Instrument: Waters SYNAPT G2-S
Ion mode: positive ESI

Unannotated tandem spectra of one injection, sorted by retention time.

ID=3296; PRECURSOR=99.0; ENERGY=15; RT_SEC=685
• pico m/z 81.0, int. 0.11
• pico m/z 72.5, int. 0.20
• pico m/z 67.9, int. 1.00
• pico m/z 53.4, int. 0.12
$$$$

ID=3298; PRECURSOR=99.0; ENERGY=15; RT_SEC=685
• pico m/z 93.0, int. 0.36
• pico m/z 90.3, int. 0.35
• pico m/z 85.4, int. 0.17
• pico m/z 81.1, int. 1.00
• pico m/z 79.4, int. 0.20
• pico m/z 75.7, int. 0.16
• pico m/z 73.8, int. 0.20
• pico m/z 71.0, int. 0.17
• pico m/z 70.9, int. 0.22
• pico m/z 70.2, int. 0.46
• pico m/z 68.6, int. 0.21
• pico m/z 65.1, int. 0.10
• pico m/z 61.7, int. 0.19
• pico m/z 61.5, int. 0.34
• pico m/z 60.3, int. 0.16
• pico m/z 59.6, int. 0.11
• pico m/z 58.4, int. 0.14
• pico m/z 58.0, int. 0.11
• pico m/z 58.0, int. 0.10
• pico m/z 55.9, int. 0.09
• pico m/z 55.0, int. 0.33
• pico m/z 54.9, int. 0.17
• pico m/z 53.4, int. 0.22
• pico m/z 52.4, int. 0.20
• pico m/z 52.3, int. 0.20
• pico m/z 51.2, int. 0.16
$$$$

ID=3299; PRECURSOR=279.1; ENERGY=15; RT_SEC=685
• pico m/z 279.1, int. 0.75
• pico m/z 276.1, int. 0.03
• pico m/z 272.2, int. 0.04
• pico m/z 247.3, int. 0.03
• pico m/z 241.1, int. 0.06
• pico m/z 240.1, int. 0.04
• pico m/z 224.0, int. 0.03
• pico m/z 212.0, int. 0.04
• pico m/z 206.1, int. 0.03
• pico m/z 202.1, int. 0.04
• pico m/z 201.1, int. 1.00
• pico m/z 200.9, int. 0.05
• pico m/z 197.9, int. 0.10
• pico m/z 184.0, int. 0.03
• pico m/z 176.0, int. 0.05
• pico m/z 174.1, int. 0.04
• pico m/z 174.1, int. 0.05
• pico m/z 173.1, int. 0.15
• pico m/z 171.0, int. 0.08
• pico m/z 170.7, int. 0.08
• pico m/z 169.9, int. 0.04
• pico m/z 165.6, int. 0.05
• pico m/z 157.0, int. 0.03
• pico m/z 155.9, int. 0.05
• pico m/z 154.1, int. 0.05
• pico m/z 153.1, int. 0.10
• pico m/z 140.9, int. 0.05
• pico m/z 140.7, int. 0.04
• pico m/z 133.0, int. 0.03
• pico m/z 129.1, int. 0.09
• pico m/z 128.1, int. 0.04
• pico m/z 121.1, int. 0.07
• pico m/z 105.6, int. 0.10
• pico m/z 97.0, int. 0.04
• pico m/z 79.1, int. 0.05
• pico m/z 75.6, int. 0.37
$$$$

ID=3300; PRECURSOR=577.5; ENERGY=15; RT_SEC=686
• pico m/z 577.5, int. 0.31
• pico m/z 577.5, int. 0.03
• pico m/z 577.1, int. 0.02
• pico m/z 566.7, int. 0.03
• pico m/z 498.6, int. 0.03
• pico m/z 491.0, int. 0.02
• pico m/z 489.1, int. 0.15
• pico m/z 408.1, int. 0.04
• pico m/z 396.1, int. 0.03
• pico m/z 388.9, int. 0.03
• pico m/z 360.2, int. 0.03
• pico m/z 319.2, int. 0.02
• pico m/z 265.2, int. 0.04
• pico m/z 261.1, int. 0.02
• pico m/z 237.5, int. 0.03
• pico m/z 227.0, int. 0.02
• pico m/z 217.3, int. 0.02
• pico m/z 215.0, int. 0.02
• pico m/z 207.1, int. 0.02
• pico m/z 192.0, int. 0.04
• pico m/z 168.1, int. 0.04
• pico m/z 163.2, int. 0.04
• pico m/z 160.8, int. 0.02
• pico m/z 159.2, int. 0.02
• pico m/z 149.0, int. 0.02
• pico m/z 147.0, int. 0.03
• pico m/z 133.1, int. 0.02
• pico m/z 125.0, int. 0.03
• pico m/z 93.1, int. 0.05
• pico m/z 86.5, int. 0.04
• pico m/z 81.1, int. 0.02
• pico m/z 69.1, int. 0.05
• pico m/z 67.1, int. 0.03
• pico m/z 66.4, int. 0.04
• pico m/z 66.3, int. 1.00
• pico m/z 65.0, int. 0.04
$$$$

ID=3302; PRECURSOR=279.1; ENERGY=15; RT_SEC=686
• pico m/z 279.1, int. 0.77
• pico m/z 279.1, int. 0.19
• pico m/z 272.4, int. 0.03
• pico m/z 257.7, int. 0.05
• pico m/z 255.1, int. 0.03
• pico m/z 252.1, int. 0.08
• pico m/z 251.9, int. 0.04
• pico m/z 249.0, int. 0.05
• pico m/z 246.9, int. 0.04
• pico m/z 223.1, int. 0.04
• pico m/z 213.9, int. 0.05
• pico m/z 213.0, int. 0.06
• pico m/z 202.6, int. 0.03
• pico m/z 202.1, int. 0.13
• pico m/z 201.2, int. 0.06
• pico m/z 201.0, int. 1.00
• pico m/z 184.1, int. 0.05
• pico m/z 184.0, int. 0.03
• pico m/z 183.0, int. 0.07
• pico m/z 173.1, int. 0.27
• pico m/z 171.0, int. 0.10
• pico m/z 171.0, int. 0.08
• pico m/z 166.1, int. 0.06
• pico m/z 157.1, int. 0.17
• pico m/z 154.3, int. 0.03
• pico m/z 150.9, int. 0.04
• pico m/z 149.1, int. 0.04
• pico m/z 147.0, int. 0.27
• pico m/z 143.9, int. 0.05
• pico m/z 133.0, int. 0.04
• pico m/z 128.1, int. 0.03
• pico m/z 123.8, int. 0.05
• pico m/z 119.0, int. 0.03
• pico m/z 115.1, int. 0.03
• pico m/z 108.1, int. 0.03
• pico m/z 77.0, int. 0.04
$$$$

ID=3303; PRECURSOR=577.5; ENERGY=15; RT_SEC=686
• pico m/z 577.7, int. 0.06
• pico m/z 577.5, int. 1.00
• pico m/z 577.4, int. 0.04
• pico m/z 577.2, int. 0.22
• pico m/z 577.2, int. 0.05
• pico m/z 540.2, int. 0.03
• pico m/z 536.2, int. 0.03
• pico m/z 496.9, int. 0.03
• pico m/z 420.1, int. 0.12
• pico m/z 395.2, int. 0.03
• pico m/z 373.2, int. 0.06
• pico m/z 345.0, int. 0.04
• pico m/z 342.1, int. 0.05
• pico m/z 341.1, int. 0.03
• pico m/z 339.3, int. 0.08
• pico m/z 327.2, int. 0.08
• pico m/z 316.3, int. 0.03
• pico m/z 281.1, int. 0.05
• pico m/z 264.1, int. 0.04
• pico m/z 262.3, int. 0.04
• pico m/z 255.1, int. 0.03
• pico m/z 240.1, int. 0.05
• pico m/z 239.2, int. 0.08
• pico m/z 205.4, int. 0.04
• pico m/z 199.0, int. 0.04
• pico m/z 193.1, int. 0.05
• pico m/z 192.0, int. 0.05
• pico m/z 145.4, int. 0.03
• pico m/z 136.1, int. 0.08
• pico m/z 113.1, int. 0.04
• pico m/z 95.7, int. 0.32
• pico m/z 83.1, int. 0.05
• pico m/z 67.1, int. 0.05
$$$$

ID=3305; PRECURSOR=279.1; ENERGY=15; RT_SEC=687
• pico m/z 279.3, int. 0.06
• pico m/z 279.1, int. 0.68
• pico m/z 279.0, int. 0.05
• pico m/z 275.4, int. 0.08
• pico m/z 269.5, int. 0.06
• pico m/z 257.8, int. 0.07
• pico m/z 241.1, int. 0.05
• pico m/z 230.4, int. 0.07
• pico m/z 224.0, int. 0.05
• pico m/z 203.4, int. 0.06
• pico m/z 203.1, int. 0.04
• pico m/z 202.1, int. 0.25
• pico m/z 201.0, int. 1.00
• pico m/z 195.0, int. 0.23
• pico m/z 177.6, int. 0.09
• pico m/z 174.1, int. 0.07
• pico m/z 171.0, int. 0.07
• pico m/z 165.5, int. 0.05
• pico m/z 163.8, int. 0.11
• pico m/z 156.4, int. 0.07
• pico m/z 153.0, int. 0.05
• pico m/z 136.7, int. 0.07
• pico m/z 134.6, int. 0.11
• pico m/z 133.4, int. 0.05
• pico m/z 129.1, int. 0.04
• pico m/z 128.1, int. 0.10
• pico m/z 127.1, int. 0.14
• pico m/z 126.4, int. 0.21
• pico m/z 118.2, int. 0.09
• pico m/z 118.0, int. 0.06
• pico m/z 117.8, int. 0.04
• pico m/z 111.4, int. 0.07
• pico m/z 95.0, int. 0.05
• pico m/z 73.1, int. 0.08
• pico m/z 62.7, int. 0.10
• pico m/z 56.4, int. 0.05
$$$$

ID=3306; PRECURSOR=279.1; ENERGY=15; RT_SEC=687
• pico m/z 279.1, int. 0.06
• pico m/z 279.1, int. 0.78
• pico m/z 277.1, int. 0.04
• pico m/z 265.1, int. 0.09
• pico m/z 241.1, int. 0.13
• pico m/z 237.7, int. 0.21
• pico m/z 226.1, int. 0.05
• pico m/z 225.4, int. 0.04
• pico m/z 205.1, int. 0.07
• pico m/z 204.8, int. 0.04
• pico m/z 202.1, int. 0.27
• pico m/z 201.1, int. 0.20
• pico m/z 201.0, int. 1.00
• pico m/z 186.0, int. 0.06
• pico m/z 183.0, int. 0.10
• pico m/z 173.1, int. 0.13
• pico m/z 171.3, int. 0.04
• pico m/z 171.0, int. 0.05
• pico m/z 170.0, int. 0.05
• pico m/z 167.1, int. 0.04
• pico m/z 165.1, int. 0.05
• pico m/z 154.3, int. 0.04
• pico m/z 154.1, int. 0.04
• pico m/z 154.1, int. 0.07
• pico m/z 136.2, int. 0.04
• pico m/z 134.0, int. 0.05
• pico m/z 129.1, int. 0.06
• pico m/z 128.0, int. 0.07
• pico m/z 112.1, int. 0.10
• pico m/z 106.0, int. 0.10
• pico m/z 95.1, int. 0.13
• pico m/z 91.4, int. 0.04
• pico m/z 90.7, int. 0.08
• pico m/z 85.0, int. 0.07
• pico m/z 74.4, int. 0.08
• pico m/z 74.4, int. 0.04
$$$$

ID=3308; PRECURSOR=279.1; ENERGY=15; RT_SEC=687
• pico m/z 279.1, int. 0.53
• pico m/z 241.1, int. 0.07
• pico m/z 219.1, int. 0.09
• pico m/z 218.5, int. 0.06
• pico m/z 218.4, int. 0.16
• pico m/z 213.0, int. 0.12
• pico m/z 204.1, int. 0.10
• pico m/z 203.5, int. 0.09
• pico m/z 202.1, int. 0.11
• pico m/z 201.2, int. 0.07
• pico m/z 201.0, int. 1.00
• pico m/z 198.9, int. 0.06
• pico m/z 192.8, int. 0.08
• pico m/z 184.6, int. 0.08
• pico m/z 175.6, int. 0.08
• pico m/z 173.1, int. 0.15
• pico m/z 165.4, int. 0.06
• pico m/z 160.9, int. 0.06
• pico m/z 159.4, int. 0.13
• pico m/z 151.2, int. 0.07
• pico m/z 134.0, int. 0.06
• pico m/z 128.1, int. 0.07
• pico m/z 127.1, int. 0.09
• pico m/z 114.6, int. 0.11
• pico m/z 111.9, int. 0.15
• pico m/z 107.0, int. 0.08
• pico m/z 105.1, int. 0.08
• pico m/z 102.0, int. 0.07
• pico m/z 90.2, int. 0.08
• pico m/z 87.0, int. 0.09
• pico m/z 86.6, int. 0.08
• pico m/z 82.3, int. 0.30
• pico m/z 80.7, int. 0.07
• pico m/z 74.3, int. 0.06
• pico m/z 62.5, int. 0.11
• pico m/z 54.0, int. 0.12
$$$$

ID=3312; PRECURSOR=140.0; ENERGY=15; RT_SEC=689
• pico m/z 115.1, int. 1.00
• pico m/z 99.0, int. 0.26
• pico m/z 74.3, int. 0.27
$$$$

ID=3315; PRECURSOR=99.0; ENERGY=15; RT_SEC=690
• pico m/z 99.2, int. 0.46
• pico m/z 97.1, int. 0.33
• pico m/z 96.0, int. 0.15
• pico m/z 95.3, int. 0.42
• pico m/z 85.5, int. 0.32
• pico m/z 84.3, int. 0.49
• pico m/z 82.9, int. 0.21
• pico m/z 82.0, int. 0.46
• pico m/z 80.0, int. 0.17
• pico m/z 79.7, int. 1.00
• pico m/z 79.6, int. 0.32
• pico m/z 77.8, int. 0.29
• pico m/z 73.1, int. 0.15
• pico m/z 72.9, int. 0.20
• pico m/z 71.8, int. 0.24
• pico m/z 71.6, int. 0.31
• pico m/z 68.2, int. 0.38
• pico m/z 68.0, int. 0.15
• pico m/z 66.0, int. 0.19
• pico m/z 65.5, int. 0.39
• pico m/z 62.3, int. 0.29
• pico m/z 61.3, int. 0.44
• pico m/z 61.1, int. 0.14
• pico m/z 58.9, int. 0.31
• pico m/z 54.6, int. 0.83
• pico m/z 52.0, int. 0.19
• pico m/z 51.9, int. 0.24
$$$$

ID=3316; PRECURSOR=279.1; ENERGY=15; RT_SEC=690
• pico m/z 279.1, int. 0.72
• pico m/z 266.7, int. 0.18
• pico m/z 263.1, int. 0.08
• pico m/z 250.1, int. 0.05
• pico m/z 241.1, int. 0.05
• pico m/z 213.0, int. 0.08
• pico m/z 203.4, int. 0.10
• pico m/z 202.5, int. 0.09
• pico m/z 202.1, int. 0.04
• pico m/z 202.1, int. 0.22
• pico m/z 201.1, int. 0.42
• pico m/z 201.0, int. 1.00
• pico m/z 200.9, int. 0.05
• pico m/z 189.0, int. 0.06
• pico m/z 184.0, int. 0.05
• pico m/z 181.9, int. 0.10
• pico m/z 173.1, int. 0.25
• pico m/z 171.0, int. 0.08
• pico m/z 170.0, int. 0.07
• pico m/z 165.1, int. 0.05
• pico m/z 161.1, int. 0.07
• pico m/z 156.9, int. 0.04
• pico m/z 155.1, int. 0.04
• pico m/z 154.1, int. 0.06
• pico m/z 152.1, int. 0.04
• pico m/z 151.9, int. 0.05
• pico m/z 150.7, int. 0.66
• pico m/z 146.0, int. 0.05
• pico m/z 137.4, int. 0.07
• pico m/z 128.1, int. 0.10
• pico m/z 123.0, int. 0.04
• pico m/z 117.7, int. 0.04
• pico m/z 113.9, int. 0.07
• pico m/z 88.8, int. 0.05
• pico m/z 77.3, int. 0.07
• pico m/z 77.0, int. 0.09
$$$$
